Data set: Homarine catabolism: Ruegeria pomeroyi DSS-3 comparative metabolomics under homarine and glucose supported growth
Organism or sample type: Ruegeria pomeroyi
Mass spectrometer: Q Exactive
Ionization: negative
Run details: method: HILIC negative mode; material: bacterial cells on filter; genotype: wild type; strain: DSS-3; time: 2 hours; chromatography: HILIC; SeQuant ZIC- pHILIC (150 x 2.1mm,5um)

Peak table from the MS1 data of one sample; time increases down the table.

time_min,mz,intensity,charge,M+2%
19.69,94.0034,7.7e4,-,-
19.69,76.0027,7.1e4,-,-
19.69,184.0621,6.5e4,-,-
19.69,115.0137,4.9e4,-,-
19.71,110.0429,8.3e4,-,-
19.71,61.0268,5.4e4,-,-
19.71,237.0892,3.4e4,-,-
19.74,191.0933,6.0e4,-,-
19.74,174.0776,5.6e4,-,-
19.74,203.0568,4.4e4,-,-
19.74,243.0998,4.0e4,-,-
19.74,95.0602,3.6e4,-,-
19.74,176.0570,3.4e4,-,-
19.76,138.9865,4.2e4,-,-
19.76,98.9656,3.4e4,-,-
19.79,280.9039,3.4e4,-,-
19.82,188.9387,4.2e4,-,-
19.82,180.0771,3.4e4,-,-
19.84,61.0036,6.6e4,-,-
19.84,232.0836,3.4e4,-,-
19.86,200.0937,4.4e4,-,-
19.86,126.0186,3.4e4,-,-
19.87,284.2677,4.1e4,-,-
19.92,61.0165,9.1e4,-,-
19.92,162.0776,4.3e4,-,-
19.94,160.0620,5.9e4,-,-
19.94,61.0259,4.9e4,-,-
19.94,204.0886,4.5e4,-,-
19.94,147.0302,4.0e4,-,-
19.94,88.9868,3.9e4,-,-
19.95,61.0173,1.1e5,-,-
19.95,129.0546,5.1e4,-,-
19.97,230.1044,3.9e4,-,-
19.99,124.0505,2.3e5,-,-
19.99,180.0772,5.5e4,-,-
19.99,210.0782,5.2e4,-,-
19.99,162.0300,4.5e4,-,-
19.99,182.0563,3.4e4,-,-
20.02,61.0359,9.7e4,-,-
20.02,147.0190,3.4e4,-,-
20.02,120.9712,3.3e4,-,-
20.04,112.0140,5.5e4,-,-
20.04,141.0659,3.6e4,-,-
20.04,257.9246,3.6e4,-,-
20.05,61.0088,8.3e4,-,-
20.05,144.9745,5.3e4,-,-
20.05,226.8209,4.6e4,-,-
20.05,73.0157,4.5e4,-,-
20.08,183.0669,4.3e4,-,-
20.08,228.0696,3.6e4,-,-
20.10,158.0463,5.5e4,-,-
20.10,225.0890,4.9e4,-,-
20.10,199.1698,4.7e4,-,-
20.10,149.0540,3.8e4,-,-
20.10,147.0554,3.6e4,-,-
20.12,99.0552,3.4e4,-,-
20.13,226.0731,4.4e4,-,-
20.13,146.0543,4.1e4,-,-
20.13,200.0574,3.8e4,-,-
20.13,165.0186,3.4e4,-,-
20.15,135.0665,4.2e4,-,-
20.15,93.0445,3.8e4,-,-
20.15,155.0453,3.6e4,-,-
20.20,61.0165,1.9e5,-,-
20.20,101.0596,1.2e5,-,-
20.20,117.0910,3.7e4,-,-
20.23,61.0136,4.9e4,-,-
20.23,358.8807,4.5e4,-,-
20.23,137.0539,4.3e4,-,-
20.25,103.0388,3.7e4,-,-
20.25,126.0186,3.5e4,-,-
20.26,235.1211,3.7e4,-,-
20.31,61.0163,1.1e5,-,-
20.31,61.0260,4.8e4,-,-
20.31,61.0040,4.7e4,-,-
20.33,197.9573,3.9e4,-,-
20.34,61.0011,1.8e5,-,-
20.36,94.9918,2.4e5,-,-
20.36,214.0809,1.0e5,-,-
20.36,284.2676,4.5e4,-,-
20.36,99.0075,3.5e4,-,-
20.37,200.0937,6.1e4,-,-
20.37,174.0777,5.6e4,-,-
20.37,172.9695,4.2e4,-,-
20.37,207.0882,3.6e4,-,-
20.39,280.9032,4.1e4,-,-
20.39,88.9868,3.6e4,-,-
20.42,107.0432,2.3e5,-,-
20.42,147.0303,6.8e4,-,-
20.42,151.0616,6.5e4,-,-
20.42,156.0558,5.6e4,-,-
20.42,132.0192,5.0e4,-,-
20.42,135.0189,4.9e4,-,-
20.42,149.0346,4.6e4,-,-
20.42,176.0821,4.5e4,-,-
20.42,203.0568,4.5e4,-,-
20.42,115.0057,4.2e4,-,-
20.42,115.0025,3.6e4,-,-
20.42,79.0289,3.5e4,-,-
20.47,243.0997,3.6e4,-,-
20.52,173.1037,1.5e5,-,-
20.52,205.0941,5.3e4,-,-
20.52,183.0669,4.9e4,-,-
20.52,123.0301,3.5e4,-,-
20.53,61.0021,7.4e4,-,-
20.53,115.0137,6.2e4,-,-
20.55,179.0567,6.2e4,-,-
20.55,191.0932,6.2e4,-,-
20.55,210.0781,4.5e4,-,-
20.55,174.0776,4.4e4,-,-
20.55,199.0619,4.1e4,-,-
20.55,103.0388,4.0e4,-,-
20.55,225.0890,3.8e4,-,-
20.55,158.0463,3.7e4,-,-
20.55,158.0349,3.4e4,-,-
20.56,147.0666,1.7e5,-,-
20.56,204.0887,5.6e4,-,-
20.56,115.0501,4.4e4,-,-
20.56,135.0190,3.6e4,-,-
20.56,147.0303,3.5e4,-,-
20.56,176.0569,3.5e4,-,-
20.58,110.0348,2.3e5,-,-
20.58,82.9597,4.6e4,-,-
20.60,61.0166,2.0e5,-,-
20.60,107.0369,4.2e4,-,-
20.60,131.0815,4.0e4,-,-
20.61,61.0007,2.6e5,-,-
20.63,74.9925,1.8e5,-,-
20.63,248.9731,4.9e4,-,-
20.64,138.0924,7.4e4,-,-
20.64,226.8164,3.4e4,-,-
20.67,61.0087,7.9e4,-,-
20.69,61.0164,1.3e5,-,-
20.71,162.0300,4.3e4,-,-
20.71,177.0410,4.2e4,-,-
20.74,200.0572,5.8e4,-,-
20.74,115.0290,3.7e4,-,-
20.75,61.0042,4.4e4,-,-
20.77,232.0834,5.0e4,-,-
20.77,180.0771,3.9e4,-,-
20.78,137.0540,4.3e4,-,-
20.80,147.0302,5.4e4,-,-
20.80,117.0909,3.4e4,-,-
20.82,320.8956,4.3e4,-,-
20.82,156.9074,3.5e4,-,-
20.82,95.0602,3.5e4,-,-
20.86,214.0803,1.0e5,-,-
20.88,61.0170,1.3e5,-,-
20.88,61.0092,4.5e4,-,-
20.91,99.0551,3.6e4,-,-
20.93,146.0237,3.5e4,-,-
20.96,158.0714,3.8e4,-,-
21.04,228.0697,6.5e4,-,-
21.04,117.0446,3.9e4,-,-
21.06,176.0459,5.3e4,-,-
21.06,243.0999,4.8e4,-,-
21.06,225.0890,4.7e4,-,-
21.06,228.9316,4.3e4,-,-
21.06,156.0558,3.9e4,-,-
21.06,82.9597,3.3e4,-,-
21.07,131.0353,2.9e5,-,-
21.07,146.0714,1.2e5,-,-
21.07,135.0665,5.5e4,-,-
21.07,149.0540,4.4e4,-,-
21.07,232.0838,3.7e4,-,-
21.07,115.0501,3.7e4,-,-
21.09,158.0462,5.4e4,-,-
21.09,200.0936,4.8e4,-,-
21.09,142.0400,4.6e4,-,-
21.09,153.0296,3.9e4,-,-
21.09,196.0622,3.3e4,-,-
21.10,146.0543,5.6e4,-,-
21.10,99.0552,4.6e4,-,-
21.10,164.0650,3.5e4,-,-
21.12,156.9955,4.7e4,-,-
21.12,71.0126,3.4e4,-,-
21.13,157.0112,5.1e4,-,-
21.13,96.9836,4.2e4,-,-
21.13,176.0569,3.4e4,-,-
21.15,61.0167,1.5e5,-,-
21.15,213.0735,1.0e5,-,-
21.17,111.0188,1.6e5,-,-
21.17,155.0453,3.8e4,-,-
21.17,95.0602,3.5e4,-,-
21.17,93.0446,3.5e4,-,-
21.18,66.0085,2.5e5,-,-
21.18,61.0358,7.5e4,-,-
21.18,135.0189,5.9e4,-,-
21.18,94.0398,4.4e4,-,-
21.18,328.9251,3.5e4,-,-
21.20,176.0820,3.8e4,-,-
21.20,217.0725,3.3e4,-,-
21.21,74.9925,1.6e5,-,-
21.21,237.1242,5.3e4,-,-
21.21,61.0270,4.4e4,-,-
21.21,165.0407,3.9e4,-,-
21.21,126.0186,3.7e4,-,-
21.21,194.9392,3.7e4,-,-
21.23,61.0182,9.8e4,-,-
21.23,226.8188,4.6e4,-,-
